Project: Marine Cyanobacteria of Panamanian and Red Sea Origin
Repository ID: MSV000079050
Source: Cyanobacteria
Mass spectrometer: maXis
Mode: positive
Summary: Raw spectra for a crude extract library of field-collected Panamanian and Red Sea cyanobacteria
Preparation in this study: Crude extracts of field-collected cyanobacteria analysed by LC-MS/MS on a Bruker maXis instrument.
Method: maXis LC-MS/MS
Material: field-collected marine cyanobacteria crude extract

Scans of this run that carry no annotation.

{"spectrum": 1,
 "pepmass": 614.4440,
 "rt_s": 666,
 "peakList": [[614.4384, 100], [502.3137, 30], [390.1869, 19], [327.1322, 12], [503.3177, 11], [583.3745, 10], [279.2296, 10], [225.2273, 9], [143.1433, 9], [207.2083, 7]]}

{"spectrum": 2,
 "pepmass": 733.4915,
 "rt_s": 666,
 "peakList": [[733.4840, 100], [184.0745, 52], [561.3361, 23], [562.3436, 17], [621.3608, 12], [730.5284, 12], [673.4607, 11], [731.5096, 11], [491.2373, 10], [591.5351, 10]]}

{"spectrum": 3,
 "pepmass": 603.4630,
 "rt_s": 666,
 "peakList": [[603.4594, 100], [600.4496, 12], [143.1445, 11], [177.0918, 11], [601.4610, 9], [179.0715, 9], [455.3405, 8], [189.1317, 8], [207.0727, 8], [207.2087, 8]]}

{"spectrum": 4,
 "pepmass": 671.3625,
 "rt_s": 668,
 "peakList": [[671.3575, 100], [599.2995, 65], [563.3223, 42], [259.1787, 39], [410.1692, 29], [669.4623, 27], [564.3216, 22], [565.3157, 21], [601.3025, 21], [600.3028, 20]]}

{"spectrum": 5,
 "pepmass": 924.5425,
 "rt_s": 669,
 "peakList": [[921.5274, 100], [625.2224, 95], [922.0096, 62], [626.2213, 60], [922.5305, 58], [627.2202, 51], [924.5386, 26], [643.2271, 24], [642.2219, 23], [593.2019, 23]]}

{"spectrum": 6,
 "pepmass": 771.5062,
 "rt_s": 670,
 "peakList": [[771.5017, 100], [184.0726, 33], [495.2968, 26], [517.2855, 22], [769.4865, 18], [195.0057, 14], [589.5481, 13], [396.0916, 11], [337.1062, 11], [769.5627, 11]]}

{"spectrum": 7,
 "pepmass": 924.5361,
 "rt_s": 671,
 "peakList": [[625.2214, 100], [922.0064, 72], [921.5272, 60], [627.2206, 57], [626.2285, 54], [924.5330, 45], [922.5335, 43], [643.2317, 42], [628.2183, 25], [593.1920, 25]]}

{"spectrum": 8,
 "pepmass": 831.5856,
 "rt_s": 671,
 "peakList": [[831.5795, 100], [553.2805, 100], [554.2855, 44], [552.2734, 37], [829.5743, 21], [828.5530, 20], [184.0759, 13], [465.2302, 9], [389.7251, 9], [555.2892, 9]]}

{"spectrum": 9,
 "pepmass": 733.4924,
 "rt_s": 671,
 "peakList": [[733.4864, 100], [184.0717, 41], [673.4686, 19], [629.2820, 17], [730.5171, 16], [561.3373, 15], [627.2948, 13], [591.5383, 11], [279.0875, 10], [589.5483, 9]]}

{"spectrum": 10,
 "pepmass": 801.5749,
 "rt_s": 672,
 "peakList": [[801.5720, 100], [799.5549, 16], [108.0861, 8], [337.1096, 7], [237.1106, 7], [798.4622, 7], [798.6274, 7], [274.0228, 6], [798.8325, 6], [312.2513, 6]]}

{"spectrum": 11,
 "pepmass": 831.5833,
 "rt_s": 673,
 "peakList": [[831.5729, 100], [553.2797, 66], [552.2723, 43], [828.5649, 31], [554.2856, 27], [829.5632, 18], [198.9767, 11], [184.0721, 10], [657.4269, 9], [355.0746, 9]]}

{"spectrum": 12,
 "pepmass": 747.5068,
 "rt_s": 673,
 "peakList": [[747.4984, 100], [709.3802, 49], [184.0712, 27], [743.4783, 25], [710.3702, 19], [495.2877, 18], [745.4857, 13], [493.2752, 12], [195.0031, 11], [711.3707, 10]]}

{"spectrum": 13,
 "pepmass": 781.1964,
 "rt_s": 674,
 "peakList": [[781.1878, 100], [184.0715, 13], [373.1013, 12], [337.1050, 11], [299.0599, 10], [259.1460, 9], [777.5760, 9], [355.0888, 9], [267.9986, 8], [431.0845, 7]]}

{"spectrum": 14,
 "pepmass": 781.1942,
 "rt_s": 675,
 "peakList": [[781.1866, 100], [371.1043, 9], [184.0741, 8], [355.0702, 8], [356.0727, 5], [357.0659, 5], [225.0465, 5], [373.0985, 5], [281.0529, 4], [361.0270, 4]]}

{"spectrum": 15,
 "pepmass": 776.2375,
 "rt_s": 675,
 "peakList": [[355.0695, 100], [371.0996, 81], [299.0628, 52], [445.1216, 48], [223.0633, 45], [372.1029, 45], [773.5172, 41], [285.0109, 40], [281.0512, 38], [774.5204, 36]]}

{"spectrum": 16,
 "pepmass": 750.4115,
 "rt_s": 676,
 "peakList": [[709.3765, 100], [711.3806, 48], [710.3820, 45], [712.3855, 25], [748.5076, 8], [227.2023, 8], [713.3890, 7], [696.3502, 7], [694.3555, 5], [344.9796, 5]]}

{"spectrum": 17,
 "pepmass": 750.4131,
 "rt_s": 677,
 "peakList": [[709.3818, 100], [711.3801, 60], [710.3842, 46], [712.3823, 25], [713.3883, 6], [693.3478, 4], [748.5172, 4], [311.2611, 3], [589.4860, 2], [695.3528, 2]]}

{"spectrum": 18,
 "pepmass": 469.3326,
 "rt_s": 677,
 "peakList": [[469.3294, 100], [467.2763, 12], [467.3739, 9], [467.3352, 8], [330.2144, 6], [467.0948, 4]]}

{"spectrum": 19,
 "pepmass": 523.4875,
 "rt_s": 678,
 "peakList": [[523.4857, 100], [235.2165, 53], [293.2599, 17], [491.4508, 13], [521.3630, 11], [521.2563, 10], [261.2364, 9], [492.4565, 8], [505.4770, 8], [299.1197, 7]]}

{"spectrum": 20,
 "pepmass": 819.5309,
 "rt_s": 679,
 "peakList": [[819.5247, 100], [817.5635, 33], [816.5592, 29], [323.1144, 16], [305.1031, 15], [539.2650, 14], [184.0747, 13], [538.2563, 13], [759.5062, 11], [277.1099, 11]]}

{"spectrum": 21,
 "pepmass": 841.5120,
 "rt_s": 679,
 "peakList": [[774.5181, 100], [773.5158, 89], [775.5276, 16], [307.1034, 10], [795.4966, 10], [839.5719, 10], [495.2926, 9], [219.1812, 8], [411.2956, 7], [402.2028, 7]]}

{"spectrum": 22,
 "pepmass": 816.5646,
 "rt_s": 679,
 "peakList": [[816.5622, 100], [813.5623, 56], [259.0976, 55], [759.5005, 45], [305.1007, 36], [814.5569, 31], [323.1136, 26], [146.9821, 26], [757.5423, 24], [287.0889, 24]]}

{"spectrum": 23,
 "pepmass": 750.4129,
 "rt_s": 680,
 "peakList": [[709.3819, 100], [711.3813, 46], [710.3860, 43], [712.3838, 18], [693.3490, 5], [713.3895, 4], [695.3504, 2]]}

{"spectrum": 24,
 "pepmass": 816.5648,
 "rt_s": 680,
 "peakList": [[816.5630, 100], [323.1146, 65], [305.0992, 56], [814.5460, 52], [259.0971, 33], [759.4963, 29], [757.5309, 23], [287.0920, 23], [539.2671, 22], [813.5617, 21]]}

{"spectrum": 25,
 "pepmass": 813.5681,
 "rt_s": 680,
 "peakList": [[813.5574, 100], [539.2601, 59], [756.5378, 48], [538.2668, 39], [541.3526, 35], [277.1066, 34], [305.1006, 30], [540.2773, 30], [757.5483, 29], [754.5491, 28]]}

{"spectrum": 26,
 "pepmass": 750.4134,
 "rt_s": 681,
 "peakList": [[709.3835, 100], [711.3824, 47], [710.3855, 37], [712.3845, 19], [693.3522, 3], [713.3870, 3], [695.3478, 2]]}

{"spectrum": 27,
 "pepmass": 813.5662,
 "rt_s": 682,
 "peakList": [[237.1122, 100], [293.1702, 100], [813.5593, 98], [193.1211, 81], [323.1163, 80], [539.2621, 79], [334.1599, 75], [759.5112, 60], [540.2708, 54], [277.1085, 51]]}

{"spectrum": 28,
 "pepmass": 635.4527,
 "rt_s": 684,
 "peakList": [[635.4477, 100], [633.4353, 46], [523.3226, 17], [409.1782, 11], [522.3056, 10], [633.3209, 10], [521.3278, 9], [185.1383, 7], [129.9882, 4], [340.1075, 4]]}

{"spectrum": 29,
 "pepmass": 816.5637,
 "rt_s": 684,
 "peakList": [[816.5566, 100], [539.2713, 26], [814.5396, 26], [538.2557, 23], [305.1017, 22], [756.5377, 21], [540.2693, 19], [323.1129, 15], [277.1063, 14], [283.1168, 14]]}

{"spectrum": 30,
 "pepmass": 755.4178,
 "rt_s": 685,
 "peakList": [[711.3816, 100], [712.3834, 49], [710.3849, 30], [713.3870, 14], [695.3478, 5], [714.3918, 3], [696.3460, 2]]}

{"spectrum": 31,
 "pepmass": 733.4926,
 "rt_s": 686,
 "peakList": [[733.4852, 100], [279.0863, 20], [673.4636, 18], [561.3392, 12], [297.0953, 9], [280.0873, 8], [235.0950, 7], [233.0806, 7], [674.4683, 7], [207.1012, 6]]}

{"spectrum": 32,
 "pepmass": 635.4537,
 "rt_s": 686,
 "peakList": [[635.4503, 100], [633.4363, 40], [523.3253, 13], [521.3079, 11], [522.3109, 9], [524.3315, 7], [525.3249, 6], [356.1431, 5], [409.1789, 5], [633.2103, 5]]}

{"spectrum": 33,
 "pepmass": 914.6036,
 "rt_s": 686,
 "peakList": [[914.5995, 100], [418.1847, 28], [854.5684, 20], [912.6759, 18], [360.1757, 14], [855.5775, 13], [332.1900, 12], [286.1827, 10], [378.1882, 10], [382.1739, 10]]}

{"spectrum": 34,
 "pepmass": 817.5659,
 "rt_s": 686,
 "peakList": [[817.5626, 100], [323.1132, 42], [539.2679, 35], [293.1727, 28], [538.2562, 26], [814.5356, 25], [540.2715, 23], [305.0992, 22], [379.1741, 21], [815.5524, 18]]}

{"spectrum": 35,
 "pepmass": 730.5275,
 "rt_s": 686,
 "peakList": [[279.0856, 100], [730.5212, 95], [673.4648, 88], [561.3393, 67], [207.1015, 51], [235.0968, 34], [674.4671, 32], [233.0808, 30], [562.3375, 28], [621.3538, 26]]}

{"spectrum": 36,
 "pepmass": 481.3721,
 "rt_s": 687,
 "peakList": [[481.3684, 100], [479.3818, 12], [263.1996, 12], [479.2415, 5], [313.1715, 5]]}

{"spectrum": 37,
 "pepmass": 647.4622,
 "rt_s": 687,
 "peakList": [[647.4576, 100], [190.1262, 25], [291.1148, 22], [645.4803, 21], [441.2929, 20], [347.1772, 18], [286.1424, 18], [317.1500, 17], [304.1506, 15], [385.2324, 13]]}

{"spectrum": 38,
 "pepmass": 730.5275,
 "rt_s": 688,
 "peakList": [[730.5202, 100], [279.0866, 78], [561.3372, 51], [673.4617, 47], [728.5162, 46], [261.0742, 43], [297.0965, 38], [235.0959, 30], [207.0988, 29], [617.4003, 29]]}

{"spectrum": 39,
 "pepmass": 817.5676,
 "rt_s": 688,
 "peakList": [[817.5609, 100], [539.2635, 46], [538.2596, 41], [323.1120, 29], [540.2639, 26], [324.1124, 20], [814.5405, 18], [184.0746, 16], [305.1017, 15], [320.1521, 15]]}

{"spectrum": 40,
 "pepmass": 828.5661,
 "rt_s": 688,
 "peakList": [[828.5563, 100], [768.5355, 42], [553.2747, 36], [553.3864, 27], [313.1762, 22], [184.0701, 21], [658.4224, 21], [302.1795, 20], [290.1710, 19], [769.5408, 17]]}

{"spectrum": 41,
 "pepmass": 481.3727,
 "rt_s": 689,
 "peakList": [[481.3684, 100], [479.2448, 10], [263.1985, 6], [375.0138, 5]]}

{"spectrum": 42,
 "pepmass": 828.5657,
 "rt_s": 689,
 "peakList": [[828.5571, 100], [334.1631, 25], [553.3925, 21], [768.5332, 20], [770.5452, 17], [313.1857, 15], [553.2751, 13], [346.1651, 13], [825.6436, 12], [374.1610, 12]]}

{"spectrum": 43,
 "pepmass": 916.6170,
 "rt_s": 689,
 "peakList": [[916.6157, 100], [914.5985, 59], [625.2236, 41], [912.6731, 27], [856.5933, 19], [913.6064, 19], [553.3931, 16], [643.2378, 16], [854.5728, 15], [418.1885, 15]]}

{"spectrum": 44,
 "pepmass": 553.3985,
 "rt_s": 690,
 "peakList": [[553.3930, 100], [313.1823, 23], [314.1847, 3], [263.1977, 1], [315.1798, 1], [312.1730, 1]]}

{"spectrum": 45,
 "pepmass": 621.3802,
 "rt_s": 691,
 "peakList": [[553.3884, 100], [554.3912, 25], [619.4362, 15], [555.3787, 13], [313.1762, 12], [619.4044, 10], [314.1861, 9], [618.5777, 8], [556.3927, 7], [407.3038, 7]]}

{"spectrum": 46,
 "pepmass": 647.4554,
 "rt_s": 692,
 "peakList": [[647.4504, 100], [535.3242, 31], [536.3307, 9], [645.4976, 9], [423.1986, 8], [193.0478, 7], [211.0590, 5], [424.2102, 5], [229.0708, 5], [190.1208, 5]]}

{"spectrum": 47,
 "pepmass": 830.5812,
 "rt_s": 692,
 "peakList": [[830.5754, 100], [828.5566, 83], [770.5563, 19], [295.1201, 18], [334.1627, 15], [656.4125, 12], [769.5433, 11], [768.5371, 11], [277.1067, 10], [771.5571, 10]]}

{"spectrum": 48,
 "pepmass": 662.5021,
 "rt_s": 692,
 "peakList": [[662.4952, 100], [553.3878, 24], [420.3091, 18], [550.3718, 17], [308.1802, 16], [337.1699, 14], [659.4598, 13], [551.3770, 10], [313.1769, 10], [660.5139, 9]]}

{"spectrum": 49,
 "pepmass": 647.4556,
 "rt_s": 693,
 "peakList": [[647.4521, 100], [535.3260, 17], [536.3289, 6], [423.1994, 5], [405.1848, 2], [461.2522, 2], [165.0566, 2], [645.4920, 2], [479.2570, 2], [304.1564, 2]]}

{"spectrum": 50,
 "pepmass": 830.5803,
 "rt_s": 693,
 "peakList": [[830.5753, 100], [828.5561, 24], [770.5543, 13], [295.1212, 12], [334.1669, 11], [768.5344, 10], [374.1537, 8], [335.1674, 8], [658.4291, 8], [296.1210, 7]]}

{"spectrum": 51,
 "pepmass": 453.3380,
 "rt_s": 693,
 "peakList": [[453.3326, 100], [187.0367, 47], [413.2583, 10], [439.4548, 7], [188.0390, 6]]}

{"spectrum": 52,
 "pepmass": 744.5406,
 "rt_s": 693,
 "peakList": [[709.3808, 100], [744.5361, 33], [742.5233, 16], [632.4068, 7], [693.3427, 7], [520.2971, 6], [710.3876, 4], [252.1031, 4], [234.1499, 4], [633.4216, 4]]}

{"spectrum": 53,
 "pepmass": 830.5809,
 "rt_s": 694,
 "peakList": [[830.5738, 100], [828.5607, 29], [770.5565, 17], [771.5557, 15], [334.1651, 14], [277.1063, 12], [352.1752, 11], [658.4329, 10], [260.1652, 8], [768.5374, 8]]}

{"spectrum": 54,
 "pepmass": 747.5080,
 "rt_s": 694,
 "peakList": [[709.3815, 100], [710.3840, 37], [711.3806, 24], [747.5027, 15], [744.5392, 5], [693.3501, 5], [251.0908, 5], [745.5415, 4], [712.3827, 3], [205.0851, 3]]}

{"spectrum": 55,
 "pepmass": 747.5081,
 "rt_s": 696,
 "peakList": [[709.3808, 100], [747.5016, 96], [251.0921, 66], [710.3845, 40], [711.3802, 25], [495.2921, 22], [575.3536, 17], [687.4811, 16], [205.0869, 14], [744.5378, 11]]}

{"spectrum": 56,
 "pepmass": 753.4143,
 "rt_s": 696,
 "peakList": [[709.3803, 100], [711.3801, 77], [710.3860, 51], [749.5183, 45], [750.5201, 44], [712.3829, 28], [751.5200, 22], [495.2933, 14], [713.3838, 10], [496.2961, 7]]}

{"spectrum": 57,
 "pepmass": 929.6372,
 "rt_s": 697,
 "peakList": [[344.1845, 100], [868.5958, 96], [372.1791, 88], [391.1965, 66], [869.6115, 57], [390.1913, 55], [486.2871, 50], [751.5336, 49], [326.1791, 48], [373.1780, 48]]}

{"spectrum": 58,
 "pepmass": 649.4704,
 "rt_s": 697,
 "peakList": [[649.4644, 100], [647.4468, 44], [213.0747, 15], [535.3262, 13], [477.3188, 10], [195.0647, 9], [589.4422, 9], [167.0687, 7], [149.0601, 7], [537.3328, 6]]}

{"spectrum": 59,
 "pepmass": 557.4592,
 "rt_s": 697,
 "peakList": [[557.4533, 100], [554.4001, 12], [555.3862, 8], [555.4525, 6], [473.3570, 6], [554.8817, 4], [555.9566, 4], [554.5626, 3], [279.2289, 3]]}

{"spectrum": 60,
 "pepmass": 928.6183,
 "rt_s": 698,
 "peakList": [[928.6102, 100], [390.1906, 17], [372.1811, 16], [868.5914, 12], [326.1705, 10], [869.6066, 9], [750.5179, 8], [344.1841, 7], [857.5113, 6], [870.5999, 6]]}

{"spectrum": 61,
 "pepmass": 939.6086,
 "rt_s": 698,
 "peakList": [[939.6003, 100], [749.5193, 10], [750.4938, 10], [937.5852, 9], [936.6045, 8], [657.3552, 8], [937.5391, 8], [659.3619, 8], [935.6092, 8], [546.3508, 7]]}

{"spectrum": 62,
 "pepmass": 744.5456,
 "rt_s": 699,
 "peakList": [[251.0916, 100], [744.5383, 87], [269.1024, 59], [495.2916, 41], [233.0810, 38], [687.4821, 31], [205.0855, 30], [742.5215, 26], [575.3533, 24], [684.5167, 18]]}

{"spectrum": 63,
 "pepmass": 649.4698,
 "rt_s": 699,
 "peakList": [[647.4485, 100], [649.4612, 90], [213.0763, 25], [535.3216, 21], [477.3144, 13], [536.3223, 13], [423.1988, 13], [590.4380, 8], [589.4437, 8], [149.0589, 7]]}

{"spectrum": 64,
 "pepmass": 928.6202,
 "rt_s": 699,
 "peakList": [[928.6099, 100], [372.1829, 17], [869.5991, 12], [868.5883, 10], [326.1736, 10], [344.1855, 10], [390.1904, 8], [345.1891, 7], [391.1989, 7], [392.2034, 4]]}

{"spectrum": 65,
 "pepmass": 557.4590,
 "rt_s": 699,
 "peakList": [[557.4531, 100], [554.4001, 12], [359.0537, 8], [554.4499, 8], [555.3920, 7], [314.1772, 7], [555.4449, 7]]}

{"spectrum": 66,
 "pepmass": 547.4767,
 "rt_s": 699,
 "peakList": [[545.4580, 100], [545.4036, 88], [210.1867, 80], [418.2775, 74], [547.4693, 55], [298.3463, 50]]}

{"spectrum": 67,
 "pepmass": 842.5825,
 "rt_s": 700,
 "peakList": [[842.5718, 100], [346.1644, 46], [775.5300, 44], [318.1695, 39], [300.1622, 25], [782.5561, 20], [776.5422, 18], [730.4486, 17], [670.4268, 16], [254.1554, 15]]}

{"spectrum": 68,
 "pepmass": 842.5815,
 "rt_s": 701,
 "peakList": [[842.5735, 100], [775.5325, 42], [346.1624, 23], [776.5355, 17], [782.5533, 10], [777.5380, 8], [670.4350, 7], [522.3082, 7], [318.1700, 7], [784.5640, 6]]}

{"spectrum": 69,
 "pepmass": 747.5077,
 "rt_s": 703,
 "peakList": [[747.5024, 100], [251.0911, 91], [744.5385, 68], [745.5418, 41], [709.3781, 17], [205.0858, 17], [269.1012, 16], [308.1491, 11], [252.0949, 11], [233.0814, 10]]}

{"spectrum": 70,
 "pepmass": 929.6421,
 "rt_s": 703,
 "peakList": [[929.6326, 100], [869.6045, 21], [857.5220, 19], [326.1738, 15], [870.6165, 14], [872.5320, 13], [775.5302, 11], [390.1915, 11], [859.5364, 11], [813.5412, 9]]}

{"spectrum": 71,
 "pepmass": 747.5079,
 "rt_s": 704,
 "peakList": [[747.5011, 100], [744.5372, 45], [251.0912, 39], [745.5404, 19], [709.3787, 17], [205.0875, 11], [711.3791, 8], [252.0943, 8], [710.3727, 8], [269.1030, 7]]}

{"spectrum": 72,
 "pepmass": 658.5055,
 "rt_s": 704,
 "peakList": [[549.3404, 100], [658.5007, 88], [225.0763, 58], [656.4863, 47], [437.2160, 37], [207.0648, 26], [377.1942, 26], [601.4442, 25], [179.0704, 23], [550.3424, 23]]}

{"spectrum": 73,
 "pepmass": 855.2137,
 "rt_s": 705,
 "peakList": [[855.2039, 100], [357.0680, 17], [372.1006, 14], [355.0678, 12], [299.0645, 12], [853.5921, 11], [300.0599, 10], [579.1278, 9], [223.0709, 8], [447.1199, 7]]}

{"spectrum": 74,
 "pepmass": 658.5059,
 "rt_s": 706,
 "peakList": [[225.0769, 100], [549.3398, 44], [489.3181, 42], [601.4435, 36], [658.5015, 36], [207.0658, 34], [377.1945, 26], [656.4846, 20], [179.0703, 18], [437.2151, 14]]}

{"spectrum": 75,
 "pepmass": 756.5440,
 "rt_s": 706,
 "peakList": [[756.5374, 100], [320.1478, 28], [696.5178, 16], [584.3904, 13], [644.4034, 13], [697.5132, 10], [359.0295, 8], [754.5777, 7], [302.1386, 7], [646.4199, 7]]}

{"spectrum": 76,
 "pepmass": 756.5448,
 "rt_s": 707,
 "peakList": [[756.5388, 100], [320.1504, 26], [644.4129, 13], [584.3897, 12], [472.2676, 12], [696.5181, 12], [697.5222, 11], [302.1379, 9], [274.1437, 8], [321.1526, 6]]}

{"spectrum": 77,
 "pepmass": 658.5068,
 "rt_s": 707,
 "peakList": [[225.0763, 100], [658.5010, 60], [489.3182, 37], [601.4447, 33], [207.0656, 33], [377.1949, 22], [549.3390, 20], [161.0604, 20], [179.0700, 17], [189.0540, 13]]}

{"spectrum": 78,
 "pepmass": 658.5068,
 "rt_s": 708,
 "peakList": [[225.0764, 100], [658.5015, 77], [601.4431, 40], [546.3754, 31], [489.3178, 31], [207.0660, 29], [549.3396, 23], [377.1942, 19], [602.4473, 15], [179.0705, 13]]}

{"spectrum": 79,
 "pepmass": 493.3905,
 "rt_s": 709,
 "peakList": [[493.3857, 100], [381.2930, 6], [381.2603, 5], [382.2614, 5], [388.0033, 4], [491.4321, 4], [269.1342, 3], [491.3158, 3]]}

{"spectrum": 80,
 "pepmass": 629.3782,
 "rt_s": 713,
 "peakList": [[629.3749, 100], [129.9895, 7], [607.7986, 6], [295.1324, 6], [625.6205, 4]]}

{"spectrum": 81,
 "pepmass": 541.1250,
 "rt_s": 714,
 "peakList": [[541.1237, 100], [301.0556, 13], [418.3938, 11], [283.0539, 10], [222.0868, 9], [505.1097, 7], [417.0385, 5], [521.1301, 5], [418.0573, 5], [149.0481, 5]]}

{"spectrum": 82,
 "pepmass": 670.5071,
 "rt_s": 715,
 "peakList": [[670.5032, 100], [558.3760, 29], [446.2516, 20], [559.3785, 14], [334.1280, 10], [428.2520, 7], [335.1305, 6], [177.0884, 5], [447.2570, 5], [560.3883, 5]]}

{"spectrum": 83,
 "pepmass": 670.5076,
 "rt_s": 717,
 "peakList": [[670.5035, 100], [558.3782, 40], [446.2528, 25], [559.3826, 14], [447.2589, 8], [428.2407, 4], [560.3883, 4], [429.2465, 3], [334.1267, 2], [558.4611, 2]]}

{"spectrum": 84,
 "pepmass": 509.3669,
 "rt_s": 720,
 "peakList": [[509.3641, 100], [501.8213, 7], [507.3297, 7], [485.8220, 7], [469.3596, 5], [507.3900, 5]]}

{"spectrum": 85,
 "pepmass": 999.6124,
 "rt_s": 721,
 "peakList": [[999.6063, 100], [538.2192, 97], [569.2367, 90], [625.2333, 87], [657.2568, 65], [537.2103, 64], [570.2469, 59], [536.2051, 46], [568.2297, 45], [539.2210, 34]]}

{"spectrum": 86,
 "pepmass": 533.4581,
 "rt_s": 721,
 "peakList": [[533.4565, 100], [531.3664, 7], [336.8000, 6], [148.9418, 6], [308.7301, 5], [226.9565, 5], [318.8022, 4], [531.4739, 4]]}

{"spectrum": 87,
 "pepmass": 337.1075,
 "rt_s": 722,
 "peakList": [[337.1059, 100], [291.8891, 5], [335.2207, 5], [293.1670, 4], [335.1860, 4]]}

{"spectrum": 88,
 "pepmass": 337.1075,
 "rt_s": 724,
 "peakList": [[337.1071, 100], [335.2279, 11], [335.1848, 9], [293.1706, 8], [224.1295, 5]]}

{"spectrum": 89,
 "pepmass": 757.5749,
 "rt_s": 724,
 "peakList": [[757.5699, 100], [431.2590, 12], [645.4414, 11], [515.3821, 9], [403.2511, 9], [319.1284, 8], [184.0754, 7], [300.0697, 7], [146.9824, 7], [531.3175, 6]]}

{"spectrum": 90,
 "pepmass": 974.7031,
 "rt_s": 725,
 "peakList": [[974.6990, 100], [971.7289, 45], [971.6160, 40], [970.5960, 39], [862.5760, 34], [629.2491, 31], [333.1004, 29], [939.6007, 25], [552.2294, 24], [971.6805, 24]]}

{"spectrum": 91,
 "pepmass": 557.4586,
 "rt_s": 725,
 "peakList": [[557.4531, 100], [555.4962, 9], [279.2268, 6], [473.3617, 6], [123.1168, 5], [280.2389, 4], [554.3633, 4], [555.4636, 4]]}

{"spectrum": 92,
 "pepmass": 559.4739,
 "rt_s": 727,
 "peakList": [[559.4696, 100], [557.4531, 17], [105.0004, 4], [453.2514, 3], [279.2255, 3], [556.4763, 3]]}

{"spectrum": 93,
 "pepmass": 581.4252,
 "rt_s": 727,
 "peakList": [[581.4221, 100], [180.0957, 20], [313.1758, 18], [341.2132, 12], [578.4418, 11], [579.4390, 10], [343.2127, 9], [560.7534, 9], [314.1813, 5], [578.5598, 5]]}

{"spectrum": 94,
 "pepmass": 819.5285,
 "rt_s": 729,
 "peakList": [[751.5309, 100], [752.5372, 70], [753.5408, 18], [497.3062, 15], [498.3154, 9], [495.2906, 8], [816.5691, 7], [773.5110, 7], [817.5970, 7], [751.6488, 6]]}

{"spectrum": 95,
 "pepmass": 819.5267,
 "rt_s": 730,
 "peakList": [[751.5341, 100], [752.5345, 54], [753.5408, 14], [497.3100, 12], [495.2977, 8], [773.5137, 6], [299.0714, 5], [476.3218, 4], [184.0709, 4], [475.3284, 4]]}

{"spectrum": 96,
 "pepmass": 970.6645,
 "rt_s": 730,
 "peakList": [[970.6572, 100], [418.1856, 36], [913.6735, 34], [351.1029, 33], [382.1764, 22], [910.6347, 20], [333.1005, 16], [693.2388, 16], [400.1742, 15], [801.5394, 15]]}

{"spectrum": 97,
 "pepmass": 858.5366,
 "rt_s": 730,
 "peakList": [[751.5317, 100], [752.5403, 47], [581.2774, 23], [582.2772, 20], [492.2464, 13], [753.5341, 13], [580.2764, 12], [495.2892, 10], [507.2369, 10], [521.2497, 10]]}

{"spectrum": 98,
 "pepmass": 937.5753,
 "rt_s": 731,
 "peakList": [[627.2471, 100], [937.5690, 80], [628.2503, 36], [659.2702, 30], [609.2327, 28], [492.2117, 18], [629.2529, 16], [595.2190, 16], [551.2264, 12], [523.2360, 12]]}

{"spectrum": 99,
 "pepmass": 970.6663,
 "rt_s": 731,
 "peakList": [[970.6576, 100], [351.1106, 22], [419.1909, 19], [418.1909, 15], [400.1792, 15], [354.1700, 13], [910.6199, 12], [913.6779, 12], [333.0969, 10], [914.6734, 9]]}

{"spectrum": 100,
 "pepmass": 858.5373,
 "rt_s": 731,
 "peakList": [[751.5339, 100], [752.5358, 45], [858.5266, 34], [581.2843, 22], [753.5284, 18], [497.3085, 16], [492.2498, 14], [580.2826, 13], [521.2466, 11], [495.2927, 10]]}

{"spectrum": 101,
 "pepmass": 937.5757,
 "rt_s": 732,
 "peakList": [[627.2465, 100], [937.5704, 81], [628.2507, 43], [659.2723, 27], [609.2346, 23], [595.2192, 18], [610.2377, 16], [551.2294, 15], [599.2512, 15], [660.2742, 13]]}

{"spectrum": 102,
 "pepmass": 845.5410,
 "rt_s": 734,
 "peakList": [[777.5503, 100], [778.5570, 58], [779.5615, 23], [497.3114, 14], [521.3078, 13], [842.5461, 11], [843.5481, 10], [565.2339, 9], [799.5366, 9], [495.2845, 9]]}

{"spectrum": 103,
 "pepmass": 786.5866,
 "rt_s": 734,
 "peakList": [[786.5919, 100], [784.5649, 97], [677.4291, 94], [678.4366, 68], [783.5669, 49], [672.4487, 46], [674.4547, 40], [235.0964, 40], [679.4567, 39], [729.5218, 38]]}

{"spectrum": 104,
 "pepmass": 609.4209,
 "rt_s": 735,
 "peakList": [[609.4174, 100], [441.2290, 2], [442.2357, 2], [606.4332, 2], [196.1074, 1], [490.9797, 1], [474.1645, 1], [369.2057, 1], [607.4514, 1]]}

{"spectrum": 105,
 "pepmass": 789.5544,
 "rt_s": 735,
 "peakList": [[789.5508, 100], [787.5878, 17], [677.4285, 16], [786.5869, 16], [279.0898, 15], [235.0960, 15], [678.4338, 9], [565.3021, 8], [729.5231, 7], [675.4613, 4]]}

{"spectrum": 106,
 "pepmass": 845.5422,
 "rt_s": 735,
 "peakList": [[777.5515, 100], [778.5535, 63], [779.5564, 19], [497.3088, 15], [799.5352, 12], [843.6197, 9], [845.5382, 8], [780.5632, 7], [521.3076, 7], [800.5306, 6]]}

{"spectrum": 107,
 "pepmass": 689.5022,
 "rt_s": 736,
 "peakList": [[689.5023, 100], [687.5180, 24], [577.3718, 21], [465.2438, 20], [578.3734, 14], [686.4453, 11], [466.2419, 8], [449.2740, 7], [579.3915, 7], [686.3710, 7]]}

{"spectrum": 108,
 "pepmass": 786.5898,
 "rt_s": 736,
 "peakList": [[786.5871, 100], [677.4269, 35], [235.0938, 18], [678.4246, 18], [784.5692, 16], [674.4663, 16], [279.0848, 15], [617.4031, 14], [184.0738, 12], [675.4746, 9]]}

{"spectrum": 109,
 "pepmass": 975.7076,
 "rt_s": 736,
 "peakList": [[973.6983, 100], [971.6669, 29], [972.6699, 23], [975.7142, 19], [351.1085, 15], [352.1123, 14], [913.6682, 12], [423.1787, 9], [914.6868, 9], [970.6605, 8]]}

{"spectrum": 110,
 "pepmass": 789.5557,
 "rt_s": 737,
 "peakList": [[789.5505, 100], [786.5888, 19], [279.0872, 15], [787.5955, 14], [729.5292, 11], [678.4283, 10], [505.2747, 10], [677.4272, 9], [617.4041, 6], [730.5357, 5]]}

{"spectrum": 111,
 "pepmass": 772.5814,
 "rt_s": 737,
 "peakList": [[497.3112, 100], [521.3087, 45], [772.5716, 39], [391.2809, 31], [313.2748, 25], [495.2916, 22], [335.2200, 15], [523.3251, 15], [263.2419, 13], [311.2590, 10]]}

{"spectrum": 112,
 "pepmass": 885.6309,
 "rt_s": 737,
 "peakList": [[777.5514, 100], [885.6240, 77], [778.5541, 41], [824.5912, 22], [284.1624, 15], [779.5538, 15], [357.1507, 14], [311.1460, 12], [374.1564, 12], [882.5825, 12]]}

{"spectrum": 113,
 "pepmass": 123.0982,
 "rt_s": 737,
 "peakList": [[107.0732, 100], [106.0647, 78], [123.0957, 37], [120.0777, 32], [103.9559, 19], [108.0675, 18]]}

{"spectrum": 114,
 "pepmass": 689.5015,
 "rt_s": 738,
 "peakList": [[689.4988, 100], [577.3719, 29], [579.3772, 26], [465.2442, 17], [122.0930, 11], [686.9992, 11], [580.3869, 9], [666.7745, 9], [687.5165, 8], [605.4178, 8]]}

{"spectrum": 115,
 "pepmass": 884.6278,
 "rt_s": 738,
 "peakList": [[884.6213, 100], [777.5533, 38], [374.1605, 29], [778.5493, 18], [824.5996, 13], [302.1787, 13], [881.6098, 9], [881.4898, 8], [772.4990, 8], [328.1610, 8]]}

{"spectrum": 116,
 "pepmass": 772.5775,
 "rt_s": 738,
 "peakList": [[772.5714, 100], [335.2181, 91], [391.2825, 72], [497.3107, 57], [239.2333, 25], [184.0721, 25], [313.2743, 25], [523.3161, 22], [407.2561, 21], [495.2978, 21]]}

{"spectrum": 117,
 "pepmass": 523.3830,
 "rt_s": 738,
 "peakList": [[523.3812, 100], [520.5620, 9], [418.8563, 7], [399.6821, 7], [129.9985, 7], [521.3304, 5]]}

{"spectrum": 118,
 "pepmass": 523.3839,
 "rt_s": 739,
 "peakList": [[523.3795, 100], [479.7182, 4]]}
